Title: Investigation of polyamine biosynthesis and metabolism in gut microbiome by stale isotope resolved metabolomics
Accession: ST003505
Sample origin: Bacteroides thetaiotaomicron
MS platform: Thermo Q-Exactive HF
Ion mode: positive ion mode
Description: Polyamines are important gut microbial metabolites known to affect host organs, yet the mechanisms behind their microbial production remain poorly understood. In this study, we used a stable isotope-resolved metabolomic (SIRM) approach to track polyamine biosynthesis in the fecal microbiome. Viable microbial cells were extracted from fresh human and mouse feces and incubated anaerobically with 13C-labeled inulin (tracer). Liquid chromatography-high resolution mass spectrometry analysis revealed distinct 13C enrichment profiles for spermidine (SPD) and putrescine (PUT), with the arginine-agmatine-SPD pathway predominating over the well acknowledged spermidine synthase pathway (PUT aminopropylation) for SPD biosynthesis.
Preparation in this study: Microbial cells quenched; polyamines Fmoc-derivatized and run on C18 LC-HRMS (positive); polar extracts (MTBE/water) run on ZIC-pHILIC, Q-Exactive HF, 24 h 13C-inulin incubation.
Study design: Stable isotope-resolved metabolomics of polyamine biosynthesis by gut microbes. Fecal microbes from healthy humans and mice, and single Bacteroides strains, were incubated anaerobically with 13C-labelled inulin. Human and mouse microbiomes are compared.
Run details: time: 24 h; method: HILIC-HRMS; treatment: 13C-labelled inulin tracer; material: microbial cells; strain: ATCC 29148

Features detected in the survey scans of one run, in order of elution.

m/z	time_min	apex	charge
131.082	14.06	6.2e5	-
272.663	14.06	3.2e5	-
279.116	14.06	2.4e5	-
365.695	14.07	2.3e5	-
105.111	14.10	9.2e5	-
109.124	14.14	4.4e5	-
292.165	14.16	9.6e5	-
399.394	14.16	6.4e5	1
358.253	14.16	2.8e5	-
62.061	14.17	2.8e6	-
116.071	14.17	9.3e5	-
230.150	14.20	2.7e6	1
179.128	14.20	2.0e6	1
357.249	14.20	1.3e6	-
257.161	14.20	7.8e5	-
172.120	14.20	4.0e5	-
144.138	14.20	2.8e5	-
115.087	14.21	8.0e5	-
179.630	14.24	3.8e5	-
343.233	14.26	2.7e5	-
213.123	14.30	2.9e6	1
130.159	14.30	6.6e5	-
104.071	14.32	1.3e6	-
62.061	14.32	1.3e6	-
86.061	14.35	4.0e5	-
133.102	14.37	3.2e5	-
85.076	14.39	1.8e6	-
266.160	14.39	8.4e5	1
114.092	14.40	7.9e5	-
113.108	14.41	2.7e5	-
133.584	14.42	4.5e5	-
256.153	14.42	2.8e5	-
133.089	14.43	2.3e5	-
133.103	14.44	4.4e5	-
145.097	14.44	4.8e5	-
129.102	14.44	3.8e5	-
133.091	14.45	5.5e5	-
146.165	14.45	2.2e5	-
70.066	14.47	1.1e6	-
138.114	14.48	2.8e5	-
